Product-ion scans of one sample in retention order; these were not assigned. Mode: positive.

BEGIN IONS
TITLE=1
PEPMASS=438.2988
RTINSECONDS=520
438.3040 999
266.2854 384
390.1713 162
417.0983 159
267.2863 146
284.2939 120
382.0272 120
365.8582 111
235.8227 108
128.0535 98
88.0391 95
143.9068 95
265.0588 95
333.0403 95
357.8599 95
381.2670 95
395.7659 95
154.9966 92
END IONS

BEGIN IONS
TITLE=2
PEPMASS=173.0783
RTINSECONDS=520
173.0790 999
137.9536 102
130.0866 81
160.9216 73
131.9284 65
149.9849 60
133.0187 52
165.9716 47
END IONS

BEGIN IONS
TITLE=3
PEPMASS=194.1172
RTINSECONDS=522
194.1191 999
153.9531 149
126.9730 135
154.9781 135
135.0408 103
133.9309 96
136.0447 96
169.9890 92
116.9950 82
122.0278 57
133.9006 50
181.0192 50
171.0312 43
END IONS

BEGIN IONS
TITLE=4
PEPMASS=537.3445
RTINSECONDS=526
537.3423 999
321.9305 125
428.9497 121
457.8123 100
233.0223 96
83.0900 84
89.0601 82
311.8899 80
85.0296 77
411.0226 77
235.0094 75
167.1751 73
237.0557 73
283.8380 71
394.7850 71
490.7905 71
494.9093 71
498.2469 71
END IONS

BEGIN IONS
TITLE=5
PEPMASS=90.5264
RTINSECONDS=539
87.0065 999
88.0248 205
88.0047 130
79.0173 126
END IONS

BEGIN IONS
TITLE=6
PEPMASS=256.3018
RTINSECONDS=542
256.3025 999
134.9687 128
215.1308 101
198.9652 94
169.0888 87
214.2186 87
232.9945 81
85.1040 77
150.9272 77
173.9580 77
132.9608 71
209.9774 67
170.0058 64
195.1352 64
214.9904 64
194.8693 61
216.9131 61
228.9038 61
END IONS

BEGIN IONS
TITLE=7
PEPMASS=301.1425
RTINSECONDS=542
301.1429 999
235.8997 107
168.0254 94
85.0287 92
225.1455 89
283.1777 89
112.1208 87
118.9061 81
259.0172 79
163.0074 73
234.9116 68
248.0808 66
102.0916 63
114.9605 63
115.0742 63
202.9345 63
238.9703 60
276.9449 60
END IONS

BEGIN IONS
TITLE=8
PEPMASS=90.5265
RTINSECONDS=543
87.0042 999
79.0024 180
87.9980 158
88.0257 153
79.9148 126
79.0197 117
END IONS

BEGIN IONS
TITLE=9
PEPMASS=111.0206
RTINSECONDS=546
87.0039 999
97.0103 697
88.0049 403
109.0192 383
96.0095 372
106.0148 335
79.0003 333
100.0130 300
78.0010 153
99.0165 153
108.0176 88
89.0098 83
79.9968 77
83.9900 70
111.0203 70
98.0164 64
109.0884 64
101.0106 59
END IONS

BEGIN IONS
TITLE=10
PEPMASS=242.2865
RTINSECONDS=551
242.2858 999
195.0221 143
200.9732 126
217.1182 122
212.9061 117
176.9930 104
177.0158 104
231.9080 104
218.9666 100
98.9765 96
130.8950 91
175.0434 87
211.8546 87
220.9037 87
END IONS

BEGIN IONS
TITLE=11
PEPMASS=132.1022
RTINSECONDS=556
86.0978 999
132.1033 988
111.0212 245
97.0103 203
98.0171 101
107.0158 96
87.0980 90
90.9465 65
74.9329 53
115.9681 53
127.0842 53
113.9621 51
END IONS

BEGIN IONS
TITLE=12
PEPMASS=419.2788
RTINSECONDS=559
419.2820 999
371.2523 223
400.7659 134
381.2067 127
249.9090 120
264.2654 113
355.8480 103
409.3129 103
359.2222 100
399.7668 100
417.2883 96
397.9059 89
180.9581 86
198.9671 82
268.8606 82
328.9887 82
362.2500 82
399.0258 82
END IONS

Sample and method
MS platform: maXis
Sample: run type: pooled QC
Dataset: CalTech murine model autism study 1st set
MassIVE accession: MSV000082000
